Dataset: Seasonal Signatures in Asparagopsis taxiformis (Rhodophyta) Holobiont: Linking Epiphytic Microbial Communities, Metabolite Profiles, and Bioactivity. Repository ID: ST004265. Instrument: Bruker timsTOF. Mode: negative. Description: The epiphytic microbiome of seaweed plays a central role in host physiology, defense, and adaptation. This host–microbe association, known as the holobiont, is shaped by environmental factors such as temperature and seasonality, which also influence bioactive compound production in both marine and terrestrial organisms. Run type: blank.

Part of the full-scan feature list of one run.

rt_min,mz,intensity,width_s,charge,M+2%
0.17,204.9707,1.2e3,10,-,-
0.31,162.9604,1.2e3,10,-,-
0.33,140.9783,1.2e3,4,-,-
0.53,456.8348,1.5e3,12,-,-
0.55,172.8433,1.2e3,11,-,-
0.57,244.8751,1.4e3,19,-,-
0.57,436.8418,1.3e3,12,-,-
0.61,196.9034,1.1e3,18,-,-
0.73,264.9263,1.4e3,11,-,-
0.73,142.9963,1.4e3,23,-,-
0.83,280.8759,1.2e3,7,-,-
1.12,204.9138,1.2e3,8,-,-
1.21,154.9478,1.1e3,7,-,-
1.22,270.9422,1.2e3,12,-,-
1.43,434.8452,1.1e3,9,-,-
1.55,270.9429,1.2e3,8,-,-
1.57,255.2333,1.4e3,61,-,-
1.64,204.9710,1.4e3,8,-,-
1.72,306.8978,1.4e3,38,-,-
2.24,142.9961,1.2e3,12,-,-
2.25,162.9604,1.3e3,22,-,-
2.41,176.8955,1.4e3,19,-,-
2.43,306.8973,1.3e3,5,-,-
2.62,234.9763,1.4e3,12,-,-
2.63,272.8840,1.3e3,15,-,-
2.84,174.9926,1.5e3,65,-,-
2.96,234.9761,1.4e3,8,-,-
3.13,114.9343,1.1e3,11,-,-
3.20,350.8710,1.2e3,9,-,-
3.35,272.8835,1.3e3,10,-,-
3.47,308.8837,1.3e3,10,-,-
3.47,142.9960,1.3e3,10,-,-
3.59,116.9507,1.3e3,21,-,-
3.63,114.9342,1.4e3,35,-,-
3.75,246.9306,1.3e3,9,-,-
3.75,142.9966,1.1e3,18,-,-
3.87,264.9263,1.3e3,7,-,-
3.94,310.9357,1.2e3,8,-,-
4.01,272.8841,1.3e3,14,-,-
4.04,264.9087,1.1e3,7,-,-
4.13,176.8955,1.5e3,16,-,-
4.16,450.8193,1.3e3,9,-,-
4.21,452.8135,1.4e3,49,-,-
4.21,370.8744,1.2e3,14,-,-
4.23,272.8840,1.4e3,7,-,-
4.23,410.8255,1.2e3,14,-,-
4.28,361.8678,1.1e3,10,-,-
4.31,116.9507,1.2e3,20,-,-
4.33,264.9262,1.3e3,28,-,-
4.33,143.9160,1.2e3,4,-,-
4.35,456.8358,1.2e3,5,-,-
4.45,397.8600,1.4e3,23,-,-
4.49,255.2333,1.2e3,11,-,-
4.50,272.8844,1.4e3,8,-,-
4.57,176.8957,1.2e3,11,-,-
4.64,138.9105,1.4e3,12,-,-
4.66,116.9506,1.5e3,10,-,-
4.69,458.8291,1.0e3,6,-,-
4.73,264.9259,1.5e3,33,-,-
4.76,142.9965,1.4e3,15,-,-
4.80,255.2329,1.2e3,15,-,-
4.85,361.8669,1.3e3,6,-,-
4.90,414.8491,1.2e3,6,-,-
4.92,450.8195,1.3e3,21,-,-
4.98,416.9001,1.3e3,29,-,-
5.09,367.8827,1.4e3,23,-,-
5.10,118.9518,1.2e3,15,-,-
5.16,118.9274,1.5e3,6,-,-
5.17,138.9105,1.5e3,8,-,-
5.26,341.0448,1.3e3,15,-,-
5.32,352.8640,1.3e3,7,-,-
5.40,718.3151,1.2e3,24,-,-
5.44,118.9273,1.5e3,11,-,-
5.58,172.8435,1.2e3,13,-,-
5.61,450.8191,1.2e3,8,-,-
5.66,540.8122,1.2e3,10,-,-
5.70,562.7999,1.3e3,8,-,-
5.73,176.8957,1.2e3,16,-,-
5.73,172.8431,1.2e3,6,-,-
5.75,346.8504,1.3e3,11,-,-
5.83,556.8034,1.3e3,12,-,-
5.90,562.7989,1.4e3,8,-,-
5.95,824.7243,1.3e3,16,-,-
5.95,628.7705,1.1e3,11,-,-
5.99,372.8629,1.4e3,31,-,-
5.99,172.8431,1.2e3,8,-,-
6.02,564.7931,1.2e3,20,-,-
6.04,350.8394,1.3e3,11,-,-
6.06,237.0992,1.3e3,13,-,-
6.06,355.8740,1.3e3,10,-,-
6.07,245.1552,1.5e3,4,-,-
6.07,373.8851,1.1e3,8,-,-
6.09,606.7805,1.3e3,29,-,-
6.09,142.9961,1.2e3,8,-,-
6.11,410.8259,1.4e3,40,-,-
6.13,156.9214,1.3e3,9,-,-
6.13,361.8703,1.2e3,7,-,-
6.16,172.8431,1.3e3,11,-,-
6.19,381.8696,1.5e3,9,-,-
6.31,450.8215,1.5e3,10,-,-
